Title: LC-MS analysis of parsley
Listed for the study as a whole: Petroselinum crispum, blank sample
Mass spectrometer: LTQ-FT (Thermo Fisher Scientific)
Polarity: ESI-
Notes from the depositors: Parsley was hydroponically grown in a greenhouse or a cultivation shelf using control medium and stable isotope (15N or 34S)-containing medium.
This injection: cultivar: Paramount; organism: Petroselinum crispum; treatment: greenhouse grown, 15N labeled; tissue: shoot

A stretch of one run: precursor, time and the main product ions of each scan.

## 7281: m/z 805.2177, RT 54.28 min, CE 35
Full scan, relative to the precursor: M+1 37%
587.2108 <47> / 760.6669 <40> / 761.5334 <139> / 762.2972 <999>

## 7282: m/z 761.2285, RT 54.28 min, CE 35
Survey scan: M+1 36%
269.0869 <66> / 587.1441 <999> / 605.1552 <387>

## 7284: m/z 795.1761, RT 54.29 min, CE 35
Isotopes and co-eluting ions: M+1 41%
651.1511 <149> / 693.4774 <40> / 751.0861 <999> / 777.3723 <55>

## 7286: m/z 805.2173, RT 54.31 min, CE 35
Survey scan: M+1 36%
587.2755 <71> / 629.4423 <51> / 761.2438 <116> / 762.1436 <999>

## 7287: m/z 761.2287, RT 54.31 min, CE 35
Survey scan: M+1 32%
269.1771 <69> / 587.1646 <999> / 605.1981 <378>

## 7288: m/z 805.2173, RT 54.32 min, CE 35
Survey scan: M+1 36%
417.2400 <89> / 581.1007 <47> / 603.4239 <53> / 631.4816 <55> / 661.2374 <108> / 759.3055 <94> / 763.0836 <999> / 788.6704 <52> / 789.3797 <70>

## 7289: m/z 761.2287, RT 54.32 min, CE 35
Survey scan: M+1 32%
269.0818 <92> / 587.1650 <946> / 588.1804 <999> / 605.1762 <384> / 606.1900 <331>

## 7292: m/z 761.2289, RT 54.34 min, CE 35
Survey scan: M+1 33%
269.1117 <58> / 587.1456 <999> / 605.1844 <363>

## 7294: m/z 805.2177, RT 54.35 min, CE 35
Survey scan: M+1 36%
661.1862 <52> / 745.1738 <61> / 759.4440 <58> / 760.9437 <54> / 763.2399 <999> / 789.2638 <151>

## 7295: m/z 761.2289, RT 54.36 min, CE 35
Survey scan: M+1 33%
269.1203 <62> / 587.1749 <529> / 588.1741 <999> / 605.1662 <203> / 606.2220 <401>

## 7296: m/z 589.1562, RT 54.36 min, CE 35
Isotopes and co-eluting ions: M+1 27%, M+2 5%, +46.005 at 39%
253.0637 <753> / 269.0798 <355> / 270.0375 <360> / 271.1333 <116> / 295.0123 <112> / 469.0917 <46> / 528.5592 <286> / 529.1790 <999> / 545.1962 <270> / 546.4040 <469> / 547.2395 <993> / 571.3128 <77>

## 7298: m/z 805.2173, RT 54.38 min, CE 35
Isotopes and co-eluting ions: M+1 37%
759.2520 <64> / 761.3283 <58> / 763.1338 <999> / 764.1478 <42> / 789.2642 <58>

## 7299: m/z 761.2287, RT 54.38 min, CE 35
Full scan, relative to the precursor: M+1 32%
269.0916 <67> / 587.2425 <757> / 588.1840 <999> / 605.2216 <268> / 606.2364 <408>

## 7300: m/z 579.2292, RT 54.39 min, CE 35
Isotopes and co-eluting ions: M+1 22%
535.2333 <999>

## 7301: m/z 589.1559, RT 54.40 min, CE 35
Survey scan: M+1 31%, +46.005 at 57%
253.0402 <465> / 269.0871 <253> / 270.0736 <237> / 271.0750 <101> / 295.1369 <44> / 469.2496 <42> / 488.1765 <45> / 528.4976 <70> / 529.1809 <999> / 545.3450 <253> / 546.1821 <203> / 547.1578 <822>

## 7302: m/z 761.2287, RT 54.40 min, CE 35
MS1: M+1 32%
269.0435 <71> / 270.0925 <56> / 587.1819 <332> / 588.2169 <999> / 589.2172 <753> / 605.3077 <152> / 606.2322 <384> / 607.1720 <282>

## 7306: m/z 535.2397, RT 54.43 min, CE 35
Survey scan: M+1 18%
156.8370 <66> / 175.0575 <248> / 317.2234 <641> / 391.2673 <207> / 413.3997 <228> / 417.3353 <208> / 431.2236 <999> / 449.2306 <113> / 475.0995 <726> / 493.3254 <425> / 499.2374 <45> / 517.2036 <613>

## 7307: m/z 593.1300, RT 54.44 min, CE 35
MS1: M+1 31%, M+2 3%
269.1097 <43> / 285.0157 <999> / 399.1266 <93> / 447.1490 <151> / 587.2685 <144>

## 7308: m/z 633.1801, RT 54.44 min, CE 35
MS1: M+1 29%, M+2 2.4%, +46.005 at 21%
545.1581 <999> / 563.1525 <57>

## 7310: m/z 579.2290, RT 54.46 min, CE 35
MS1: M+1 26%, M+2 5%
535.2593 <999>

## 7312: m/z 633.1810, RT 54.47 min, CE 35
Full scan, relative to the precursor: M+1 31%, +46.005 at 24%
545.1612 <999> / 563.2659 <47>

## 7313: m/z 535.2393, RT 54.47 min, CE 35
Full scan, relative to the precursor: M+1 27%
156.9937 <56> / 174.9322 <205> / 299.1205 <71> / 317.2902 <465> / 413.2198 <101> / 417.4999 <65> / 431.2078 <999> / 449.2811 <160> / 473.2770 <62> / 474.4382 <81> / 475.2614 <696> / 493.3195 <326> / 499.1857 <52> / 517.2678 <513>

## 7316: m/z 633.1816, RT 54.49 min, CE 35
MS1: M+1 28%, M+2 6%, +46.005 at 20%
545.1460 <999> / 563.2398 <54>

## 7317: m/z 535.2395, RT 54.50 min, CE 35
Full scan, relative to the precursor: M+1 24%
157.0899 <77> / 175.1126 <104> / 317.2224 <464> / 413.2502 <59> / 417.1773 <73> / 431.3656 <999> / 449.2645 <194> / 473.1671 <54> / 474.8111 <266> / 475.4226 <559> / 491.0847 <70> / 493.3234 <188> / 499.3958 <142> / 517.2444 <479>

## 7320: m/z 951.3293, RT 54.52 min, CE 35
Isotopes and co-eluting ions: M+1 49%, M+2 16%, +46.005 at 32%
284.1338 <65> / 299.1004 <193> / 355.2102 <63> / 397.1049 <160> / 433.2380 <999> / 457.0729 <46> / 588.0814 <41> / 775.4059 <49> / 907.2254 <52> / 933.3314 <54>

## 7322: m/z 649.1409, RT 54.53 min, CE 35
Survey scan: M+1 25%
313.2086 <116> / 487.3585 <71> / 499.0713 <43> / 587.6076 <63> / 588.3260 <70> / 589.3246 <110> / 603.2241 <117> / 605.1807 <999> / 606.2554 <110> / 607.2821 <176> / 617.2390 <60> / 626.9139 <43> / 631.2418 <227>

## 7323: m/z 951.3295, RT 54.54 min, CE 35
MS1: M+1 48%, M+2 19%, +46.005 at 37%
284.1868 <45> / 295.1026 <40> / 299.1118 <148> / 355.1342 <127> / 397.2509 <168> / 427.1567 <66> / 433.2292 <999> / 933.2991 <53>

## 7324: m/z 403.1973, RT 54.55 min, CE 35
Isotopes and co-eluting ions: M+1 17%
241.2154 <107> / 249.0288 <999>

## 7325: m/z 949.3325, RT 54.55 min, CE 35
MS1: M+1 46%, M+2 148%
269.2541 <56> / 361.3969 <73> / 527.1679 <82> / 587.1387 <999> / 605.1773 <822> / 679.4426 <68> / 787.4828 <84> / 795.2543 <60> / 888.9984 <545> / 889.6620 <81> / 905.1829 <100> / 907.4991 <56> / 913.0767 <133> / 931.3596 <618>

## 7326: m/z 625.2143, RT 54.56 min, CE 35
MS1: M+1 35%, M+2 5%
181.1645 <59> / 225.1468 <82> / 285.1711 <61> / 399.1299 <999> / 417.2126 <187> / 580.6132 <118> / 581.2902 <525> / 607.3192 <167>

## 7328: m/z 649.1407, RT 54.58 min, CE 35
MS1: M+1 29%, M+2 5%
587.4038 <58> / 588.2637 <82> / 589.2225 <67> / 603.2231 <73> / 604.4960 <54> / 605.2184 <999> / 606.2769 <119> / 607.2288 <48> / 617.2446 <64> / 631.0168 <169>

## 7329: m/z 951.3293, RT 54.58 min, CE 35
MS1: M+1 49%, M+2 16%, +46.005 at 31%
284.1099 <51> / 295.2201 <51> / 299.0652 <101> / 354.9160 <84> / 397.2967 <120> / 427.0449 <55> / 433.1293 <999>

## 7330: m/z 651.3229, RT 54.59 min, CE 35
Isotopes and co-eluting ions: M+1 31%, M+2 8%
457.4591 <51> / 475.2838 <999> / 589.4010 <56> / 591.3340 <83> / 607.2603 <226> / 633.2703 <216>

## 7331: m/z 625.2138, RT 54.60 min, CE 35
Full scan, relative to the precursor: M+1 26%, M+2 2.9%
225.1449 <73> / 285.0641 <73> / 399.1248 <999> / 417.1979 <150> / 580.2973 <60> / 581.2914 <510> / 607.2810 <164>

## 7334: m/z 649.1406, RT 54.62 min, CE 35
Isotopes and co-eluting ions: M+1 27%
313.0743 <50> / 473.0739 <41> / 588.4503 <60> / 604.5255 <118> / 605.1703 <999> / 606.0950 <41> / 616.2514 <42> / 626.4711 <41> / 631.2815 <132>

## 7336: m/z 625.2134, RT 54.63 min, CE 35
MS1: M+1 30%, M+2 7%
225.0372 <85> / 285.0676 <57> / 399.1525 <999> / 417.1466 <151> / 580.5142 <69> / 581.2269 <496> / 607.3453 <157>

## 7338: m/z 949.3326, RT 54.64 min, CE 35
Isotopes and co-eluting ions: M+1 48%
473.4304 <89> / 587.2490 <999> / 605.2253 <462> / 701.2156 <42> / 745.5898 <60> / 871.5222 <80> / 889.2703 <384> / 894.8301 <139> / 905.3757 <414> / 913.3271 <67> / 931.2232 <169>

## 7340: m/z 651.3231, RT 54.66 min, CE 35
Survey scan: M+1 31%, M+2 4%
457.3766 <43> / 475.3036 <999> / 589.2562 <54> / 591.3412 <60> / 607.2578 <242> / 633.3452 <197>

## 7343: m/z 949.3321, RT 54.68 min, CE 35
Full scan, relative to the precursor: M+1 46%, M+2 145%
297.7942 <156> / 587.0639 <676> / 587.6874 <154> / 605.1964 <340> / 606.1487 <182> / 635.3949 <138> / 773.4247 <152> / 797.3685 <181> / 799.1154 <142> / 801.4340 <140> / 813.2977 <138> / 889.2877 <585> / 905.2211 <999> / 931.4711 <673>

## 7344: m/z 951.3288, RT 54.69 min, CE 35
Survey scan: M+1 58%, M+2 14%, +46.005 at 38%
284.0194 <136> / 292.3425 <44> / 295.2892 <60> / 299.0723 <94> / 300.2094 <40> / 355.2836 <111> / 397.1185 <74> / 427.3470 <75> / 433.1869 <988> / 434.2769 <999> / 776.3221 <46>

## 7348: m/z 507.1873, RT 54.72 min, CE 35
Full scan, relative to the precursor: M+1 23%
155.1441 <170> / 163.0133 <837> / 181.1592 <58> / 199.1342 <999> / 223.0463 <89> / 241.0846 <451> / 253.1908 <129> / 279.2167 <82> / 283.1889 <491> / 343.1491 <942> / 447.3447 <45> / 461.1328 <152>

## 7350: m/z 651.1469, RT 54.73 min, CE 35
457.3960 <47> / 475.4045 <999> / 591.3461 <90> / 632.7861 <50> / 633.4623 <129>

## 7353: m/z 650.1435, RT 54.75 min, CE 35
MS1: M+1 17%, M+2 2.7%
317.2500 <115> / 344.0579 <113> / 355.3726 <100> / 474.2489 <159> / 529.4678 <100> / 563.2959 <112> / 578.3710 <111> / 581.6092 <123> / 605.3542 <603> / 606.1774 <885> / 614.4107 <143> / 631.3964 <364> / 632.3372 <999> / 634.3872 <120>

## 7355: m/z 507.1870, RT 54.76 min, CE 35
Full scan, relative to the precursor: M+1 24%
155.1763 <158> / 163.0979 <727> / 199.0452 <999> / 223.1463 <68> / 241.1439 <416> / 253.0665 <115> / 279.1244 <55> / 283.0990 <487> / 343.1521 <741> / 461.1479 <85>

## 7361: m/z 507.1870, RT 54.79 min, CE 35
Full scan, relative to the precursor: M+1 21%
155.1245 <179> / 162.9473 <869> / 181.2128 <49> / 199.1490 <999> / 213.2289 <47> / 223.0889 <45> / 241.1337 <528> / 253.1199 <165> / 283.1982 <566> / 343.0655 <943> / 461.2143 <79>

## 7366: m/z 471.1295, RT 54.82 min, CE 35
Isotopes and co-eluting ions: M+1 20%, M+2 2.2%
145.0618 <40> / 163.0399 <680> / 289.1254 <40> / 307.1475 <999> / 427.2061 <581>

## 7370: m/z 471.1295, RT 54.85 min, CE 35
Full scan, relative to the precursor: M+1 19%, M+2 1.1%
162.9639 <611> / 307.0899 <999> / 325.2328 <42> / 427.2461 <556>

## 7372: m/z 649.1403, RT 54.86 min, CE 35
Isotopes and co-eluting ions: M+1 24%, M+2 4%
314.1843 <244> / 398.4531 <358> / 473.4407 <779> / 519.5429 <240> / 524.2490 <348> / 550.2783 <384> / 553.9983 <212> / 572.8937 <194> / 605.3616 <706> / 606.4058 <170> / 607.1697 <204> / 608.2013 <153> / 631.3060 <999> / 632.4354 <184>

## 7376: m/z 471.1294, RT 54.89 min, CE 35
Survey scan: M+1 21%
145.0687 <46> / 163.0671 <574> / 307.1020 <999> / 427.2558 <505>

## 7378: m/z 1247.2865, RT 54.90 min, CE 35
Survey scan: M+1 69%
525.1785 <60> / 527.4182 <50> / 581.4992 <53> / 586.8485 <42> / 604.3723 <57> / 618.1803 <55> / 754.4648 <60> / 858.9833 <60> / 1070.6599 <136> / 1199.0298 <57> / 1203.2292 <999> / 1217.5547 <46> / 1229.1411 <80>

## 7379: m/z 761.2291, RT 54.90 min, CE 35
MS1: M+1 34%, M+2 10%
269.0833 <206> / 545.1937 <53> / 587.1625 <875> / 605.2616 <159> / 701.3224 <345> / 719.1779 <999>

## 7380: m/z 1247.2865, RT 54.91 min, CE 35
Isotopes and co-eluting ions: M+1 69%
407.4448 <65> / 803.4379 <78> / 906.1610 <52> / 961.9005 <95> / 1068.4266 <98> / 1071.4888 <149> / 1162.3738 <414> / 1186.3447 <58> / 1187.3717 <71> / 1203.1588 <98> / 1204.4009 <999> / 1212.4722 <51> / 1218.3546 <111> / 1229.2363 <83>

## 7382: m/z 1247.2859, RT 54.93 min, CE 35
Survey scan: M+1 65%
465.1191 <89> / 587.0129 <153> / 1065.0522 <85> / 1086.9565 <42> / 1125.3834 <44> / 1161.1948 <143> / 1164.7441 <67> / 1185.2260 <44> / 1203.1759 <999> / 1210.3286 <45> / 1228.3472 <135> / 1229.3328 <95> / 1231.8696 <80>

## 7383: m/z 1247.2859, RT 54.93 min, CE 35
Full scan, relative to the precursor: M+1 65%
563.1249 <128> / 629.3279 <67> / 855.3853 <190> / 909.3024 <141> / 962.3668 <108> / 1045.6047 <50> / 1122.2059 <83> / 1160.8269 <58> / 1161.8005 <63> / 1185.2727 <82> / 1185.8875 <205> / 1204.1914 <999> / 1229.2869 <57> / 1230.4630 <99>

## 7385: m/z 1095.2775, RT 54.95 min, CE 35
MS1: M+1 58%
345.4062 <47> / 664.9456 <72> / 764.6880 <104> / 784.9866 <60> / 786.9632 <47> / 809.7378 <131> / 829.0149 <100> / 919.3032 <999> / 961.5063 <98> / 971.1027 <56> / 1051.4424 <389> / 1059.3083 <71> / 1074.1597 <54> / 1077.0259 <85>

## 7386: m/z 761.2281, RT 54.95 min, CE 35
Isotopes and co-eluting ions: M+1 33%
269.1886 <197> / 545.2659 <57> / 563.2795 <62> / 587.1713 <950> / 605.1920 <203> / 701.1761 <446> / 719.1705 <999>

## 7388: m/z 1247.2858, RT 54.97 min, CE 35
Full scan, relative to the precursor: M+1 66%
872.3519 <99> / 960.9548 <71> / 1070.7354 <75> / 1099.0558 <42> / 1159.2264 <107> / 1161.1338 <131> / 1169.4194 <96> / 1202.9861 <999> / 1203.7123 <88> / 1211.3042 <67> / 1228.1666 <43> / 1228.8289 <41> / 1229.6299 <54>

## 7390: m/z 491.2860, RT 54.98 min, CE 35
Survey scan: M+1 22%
287.2665 <51> / 431.3122 <853> / 449.2867 <999>

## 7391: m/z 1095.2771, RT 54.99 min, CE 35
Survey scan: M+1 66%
491.9989 <106> / 576.2318 <93> / 743.3115 <103> / 747.5078 <141> / 773.8356 <110> / 807.1158 <123> / 919.0503 <999> / 951.4204 <191> / 957.3057 <133> / 1006.9554 <162> / 1050.8605 <556> / 1051.6042 <273> / 1053.5393 <109> / 1077.1755 <341>

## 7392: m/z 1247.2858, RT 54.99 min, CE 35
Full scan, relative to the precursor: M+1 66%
593.4327 <40> / 921.2283 <139> / 1057.6160 <63> / 1071.8239 <45> / 1081.2607 <57> / 1162.3716 <130> / 1203.0457 <61> / 1204.2827 <999> / 1217.6333 <55> / 1229.4524 <254> / 1230.4075 <154>

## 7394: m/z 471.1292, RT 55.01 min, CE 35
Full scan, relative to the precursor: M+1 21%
144.9997 <53> / 163.0470 <687> / 164.1215 <321> / 307.1010 <801> / 308.2021 <999> / 427.1756 <111> / 428.2245 <921>

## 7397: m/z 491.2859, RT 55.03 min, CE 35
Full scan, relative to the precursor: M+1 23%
287.3228 <54> / 431.3423 <953> / 449.3308 <999>

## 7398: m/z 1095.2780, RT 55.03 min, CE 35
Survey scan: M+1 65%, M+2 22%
389.0653 <231> / 516.1741 <347> / 523.1771 <222> / 647.6715 <218> / 652.1469 <352> / 695.4557 <215> / 901.0046 <253> / 919.2665 <999> / 951.6062 <213> / 960.4801 <439> / 1051.4001 <711> / 1063.4779 <389> / 1076.7081 <362> / 1077.4722 <512>

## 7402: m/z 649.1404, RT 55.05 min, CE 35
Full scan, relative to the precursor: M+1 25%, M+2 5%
271.9781 <71> / 337.0955 <89> / 473.4400 <999> / 474.4612 <307> / 505.4737 <97> / 529.5333 <69> / 588.4837 <154> / 590.1990 <454> / 600.6888 <78> / 604.8884 <87> / 606.3416 <255> / 618.2397 <176> / 631.3278 <319> / 632.2807 <378>

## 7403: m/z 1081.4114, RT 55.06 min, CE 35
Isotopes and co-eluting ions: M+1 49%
389.1345 <96> / 481.2338 <142> / 527.1238 <104> / 611.1542 <92> / 786.9479 <140> / 904.1952 <166> / 905.3790 <999> / 935.4403 <144> / 949.5077 <113> / 1019.5317 <246> / 1021.4309 <281> / 1035.3013 <149> / 1037.4269 <591> / 1063.5419 <275>

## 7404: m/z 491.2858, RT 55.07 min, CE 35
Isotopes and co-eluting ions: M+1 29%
287.2774 <51> / 431.3366 <889> / 449.3853 <999>

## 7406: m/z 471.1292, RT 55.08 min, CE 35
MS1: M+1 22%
145.0194 <50> / 163.0171 <630> / 164.1155 <260> / 307.1566 <999> / 308.0916 <762> / 427.3242 <374> / 428.1793 <656>

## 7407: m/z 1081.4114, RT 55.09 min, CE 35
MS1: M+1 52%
433.2416 <110> / 545.3621 <174> / 556.3466 <182> / 563.1274 <279> / 587.0076 <223> / 605.3476 <263> / 648.4852 <134> / 720.5247 <177> / 798.5924 <160> / 810.9131 <97> / 905.0122 <196> / 929.4071 <105> / 940.8628 <138> / 1037.3790 <999>

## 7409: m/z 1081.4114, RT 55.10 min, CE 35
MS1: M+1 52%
505.5309 <114> / 535.1963 <102> / 541.8950 <127> / 562.9230 <237> / 605.1945 <79> / 632.2401 <135> / 776.3051 <83> / 906.5000 <832> / 959.2556 <119> / 996.2203 <423> / 1002.1221 <94> / 1038.1361 <999> / 1051.9995 <97> / 1064.5142 <107>

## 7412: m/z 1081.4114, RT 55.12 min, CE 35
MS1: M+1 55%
399.2812 <202> / 563.3014 <718> / 605.2068 <264> / 629.3726 <238> / 743.3964 <235> / 904.3987 <685> / 905.4686 <498> / 995.6068 <305> / 1003.6227 <224> / 1037.5095 <999> / 1049.3387 <292> / 1058.2010 <299> / 1062.1327 <303> / 1064.8518 <197>

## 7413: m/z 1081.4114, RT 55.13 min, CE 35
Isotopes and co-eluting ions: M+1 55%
564.1887 <208> / 582.2864 <329> / 587.7426 <241> / 605.1592 <341> / 904.6106 <305> / 905.5602 <960> / 906.6598 <576> / 949.7408 <192> / 996.0149 <608> / 1022.5703 <543> / 1037.9436 <999> / 1038.6313 <317> / 1064.5576 <754> / 1065.7849 <328>

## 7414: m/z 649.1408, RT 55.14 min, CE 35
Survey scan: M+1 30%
473.4057 <87> / 587.2339 <47> / 588.2424 <68> / 589.2828 <53> / 605.1608 <999> / 617.0730 <43> / 630.4005 <43> / 631.2901 <123>

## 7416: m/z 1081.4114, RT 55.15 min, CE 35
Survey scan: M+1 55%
445.3869 <200> / 507.4492 <199> / 775.6317 <149> / 797.2559 <134> / 872.6874 <260> / 877.2174 <133> / 987.3329 <252> / 996.5270 <269> / 997.3306 <177> / 1020.9824 <134> / 1039.2397 <999> / 1051.5315 <151> / 1053.2317 <219> / 1060.1538 <388>

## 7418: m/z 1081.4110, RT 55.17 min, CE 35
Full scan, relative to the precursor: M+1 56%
469.5493 <144> / 494.0779 <153> / 562.8961 <182> / 563.5929 <470> / 588.0869 <149> / 631.0488 <196> / 632.3228 <165> / 817.1675 <173> / 905.5928 <464> / 906.4414 <290> / 996.0006 <202> / 1034.1165 <213> / 1037.6118 <546> / 1038.3651 <999>

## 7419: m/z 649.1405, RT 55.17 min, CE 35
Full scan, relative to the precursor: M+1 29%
473.4053 <119> / 589.3306 <74> / 605.1273 <999> / 631.2845 <138>

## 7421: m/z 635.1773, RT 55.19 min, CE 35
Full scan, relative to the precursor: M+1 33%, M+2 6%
211.1067 <54> / 239.1257 <43> / 265.1842 <108> / 284.0714 <53> / 299.2033 <210> / 309.1376 <58> / 325.1422 <185> / 327.0953 <999> / 471.0338 <75> / 575.2265 <53> / 591.2881 <63> / 593.1263 <59> / 617.2897 <76>

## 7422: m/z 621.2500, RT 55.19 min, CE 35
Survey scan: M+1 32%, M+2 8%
541.3530 <71> / 559.3760 <120> / 577.3737 <51> / 585.2588 <202> / 588.2309 <83> / 603.1790 <999>

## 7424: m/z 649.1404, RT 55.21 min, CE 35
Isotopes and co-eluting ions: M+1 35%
473.4329 <66> / 588.3378 <47> / 589.2461 <55> / 604.2076 <89> / 605.2634 <999> / 631.3065 <89>

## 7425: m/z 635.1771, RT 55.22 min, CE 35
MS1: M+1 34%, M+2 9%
211.1172 <58> / 239.1351 <71> / 265.0948 <122> / 284.2213 <40> / 299.0577 <168> / 309.0834 <68> / 325.1942 <206> / 327.0978 <999> / 367.1665 <46> / 471.2123 <72> / 591.2852 <89> / 593.1870 <55> / 617.2053 <44>

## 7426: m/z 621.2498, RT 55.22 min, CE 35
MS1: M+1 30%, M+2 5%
541.4476 <62> / 559.3862 <134> / 577.2204 <70> / 585.3594 <208> / 588.2061 <99> / 602.4775 <99> / 603.2501 <999>

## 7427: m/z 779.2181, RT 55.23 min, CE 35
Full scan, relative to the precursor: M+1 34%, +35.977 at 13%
265.0938 <73> / 309.0049 <70> / 325.2427 <114> / 327.1338 <999> / 407.2802 <68> / 469.2343 <441> / 573.2620 <111> / 603.1827 <87> / 617.1509 <114> / 635.1744 <525> / 677.0617 <78> / 717.2242 <126> / 735.2082 <226> / 761.2753 <97>

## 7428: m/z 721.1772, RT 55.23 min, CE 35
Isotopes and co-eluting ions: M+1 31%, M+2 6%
623.1552 <48> / 677.0984 <999> / 703.3022 <50>

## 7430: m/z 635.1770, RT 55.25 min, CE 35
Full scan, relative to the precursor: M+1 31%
211.1268 <64> / 239.1631 <56> / 265.1160 <106> / 299.1491 <158> / 309.1558 <70> / 325.1317 <213> / 327.1476 <999> / 367.1302 <41> / 471.1539 <59> / 575.1937 <59> / 591.3024 <66> / 593.2739 <52> / 617.3005 <67>

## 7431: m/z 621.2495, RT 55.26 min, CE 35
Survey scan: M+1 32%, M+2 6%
541.2311 <67> / 559.3409 <123> / 577.3723 <57> / 585.3774 <176> / 588.2027 <101> / 603.2083 <999>

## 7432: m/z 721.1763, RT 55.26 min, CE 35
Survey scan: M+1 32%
677.1525 <999>

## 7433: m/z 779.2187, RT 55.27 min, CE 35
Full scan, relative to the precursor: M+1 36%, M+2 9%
265.2091 <71> / 325.1064 <103> / 327.1887 <999> / 451.1144 <57> / 469.0929 <439> / 573.3444 <136> / 602.3918 <62> / 615.3016 <58> / 617.2222 <88> / 635.2285 <440> / 717.2457 <90> / 735.4163 <187> / 760.3176 <79> / 761.2772 <77>

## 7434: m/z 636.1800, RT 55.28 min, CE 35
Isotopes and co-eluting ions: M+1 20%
211.1567 <79> / 265.1044 <164> / 266.1940 <160> / 299.1580 <157> / 300.2101 <143> / 325.1735 <193> / 326.1492 <192> / 327.1030 <886> / 328.2095 <999> / 472.2633 <100> / 591.6888 <77> / 592.3866 <103> / 594.2665 <92> / 618.3388 <101>

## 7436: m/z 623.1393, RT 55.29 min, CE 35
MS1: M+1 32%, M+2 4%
284.0576 <102> / 285.1505 <576> / 299.0897 <659> / 315.0920 <304> / 323.0450 <999> / 373.2554 <83> / 399.2445 <173> / 417.2376 <345> / 447.1735 <98> / 461.1988 <81> / 579.2011 <846> / 586.3123 <110> / 604.2557 <742> / 605.2312 <674>

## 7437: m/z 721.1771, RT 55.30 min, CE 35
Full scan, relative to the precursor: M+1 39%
676.6174 <185> / 677.2660 <999>

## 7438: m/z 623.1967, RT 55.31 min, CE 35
284.0012 <107> / 285.1289 <440> / 299.1575 <568> / 315.1046 <293> / 323.1067 <999> / 373.1225 <88> / 399.2029 <187> / 417.1736 <428> / 461.0861 <76> / 578.6459 <117> / 579.2805 <750> / 586.3539 <90> / 604.2049 <609> / 605.1912 <779>

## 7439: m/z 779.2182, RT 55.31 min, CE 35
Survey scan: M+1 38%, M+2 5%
265.1191 <84> / 309.2162 <77> / 325.0499 <111> / 327.1169 <999> / 407.0840 <68> / 469.1246 <515> / 573.2767 <293> / 602.4819 <135> / 603.4152 <76> / 617.0457 <273> / 635.0340 <579> / 677.0320 <80> / 735.2098 <229> / 761.0660 <94>
